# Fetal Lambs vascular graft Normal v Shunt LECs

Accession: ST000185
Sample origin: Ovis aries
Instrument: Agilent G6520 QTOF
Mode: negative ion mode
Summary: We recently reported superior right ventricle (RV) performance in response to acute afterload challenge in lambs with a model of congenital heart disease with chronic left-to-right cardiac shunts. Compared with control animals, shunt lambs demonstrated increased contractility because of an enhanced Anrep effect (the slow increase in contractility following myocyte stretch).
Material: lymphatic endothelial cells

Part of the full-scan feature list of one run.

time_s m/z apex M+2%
11 199.172 1.7e3 -
12 203.019 1.8e3 -
12 412.840 1.4e3 -
14 263.034 2.4e3 -
20 235.015 2.6e3 -
20 243.966 1.3e3 -
26 121.033 1.4e3 -
28 414.815 1.3e3 -
31 291.197 2.1e3 -
31 498.879 1.3e3 -
35 304.988 2.3e3 -
35 199.170 2.2e3 -
35 203.007 1.6e3 -
36 252.904 1.7e3 -
39 243.968 1.4e3 -
40 276.947 2.5e3 -
40 291.199 1.9e3 -
40 216.925 1.9e3 -
42 294.907 1.3e3 -
44 410.854 1.9e3 -
44 438.855 1.6e3 -
44 280.238 1.4e3 -
44 176.983 1.3e3 -
48 361.009 1.3e3 -
49 235.034 2.6e3 -
49 319.230 1.6e3 -
52 325.183 2.5e3 -
53 203.007 1.8e3 -
53 216.923 1.7e3 -
53 252.903 1.7e3 -
53 278.946 1.7e3 -
53 256.899 1.5e3 -
54 218.927 1.5e3 -
56 410.849 1.6e3 -
57 182.966 1.4e3 -
59 243.970 1.6e3 -
61 280.237 1.5e3 -
62 170.833 1.5e3 -
62 172.830 1.4e3 -
62 414.815 1.4e3 -
65 284.268 1.6e3 -
66 218.925 1.4e3 -
66 412.834 1.3e3 -
66 440.852 1.2e3 -
67 408.860 1.6e3 -
70 203.019 1.3e3 -
71 228.932 1.8e3 -
73 233.045 2.5e3 -
73 424.838 1.3e3 -
76 138.942 1.9e3 -
76 247.059 1.8e3 -
76 194.938 1.5e3 -
78 254.900 2.1e3 -
79 228.935 1.7e3 -
79 414.815 1.5e3 -
79 121.032 1.3e3 -
80 136.936 1.4e3 -
81 202.032 1.5e3 -
82 235.003 3.6e3 -
85 285.100 1.3e3 -
86 305.218 1.8e3 -
90 256.898 1.7e3 -
91 193.032 2.0e3 -
94 244.965 3.6e3 -
94 216.926 1.5e3 -
97 192.883 1.7e3 -
101 325.184 2.2e3 -
101 361.008 1.3e3 -
102 243.968 1.4e3 -
103 536.506 1.7e3 -
104 171.138 2.8e3 -
104 572.479 1.8e3 -
105 426.873 2.0e3 -
105 304.988 1.7e3 -
105 596.524 1.5e3 -
105 121.034 1.5e3 -
105 320.903 1.4e3 -
106 428.873 3.2e3 -
106 350.305 1.9e3 -
106 432.874 1.5e3 -
106 352.318 1.3e3 -
106 282.932 1.2e3 -
107 430.874 2.6e3 -
107 235.181 2.5e3 -
107 223.027 2.4e3 -
107 239.059 2.1e3 -
107 866.583 2.0e3 -
107 202.988 1.8e3 -
107 280.937 1.6e3 -
107 313.077 1.4e3 -
107 318.907 1.4e3 -
108 300.992 3.8e3 -
108 868.588 3.5e3 52
108 445.189 2.8e3 -
108 866.590 2.6e3 -
108 276.948 1.9e3 -
108 844.590 1.9e3 79
108 192.882 1.6e3 -
108 840.575 1.5e3 -
108 854.587 1.4e3 -
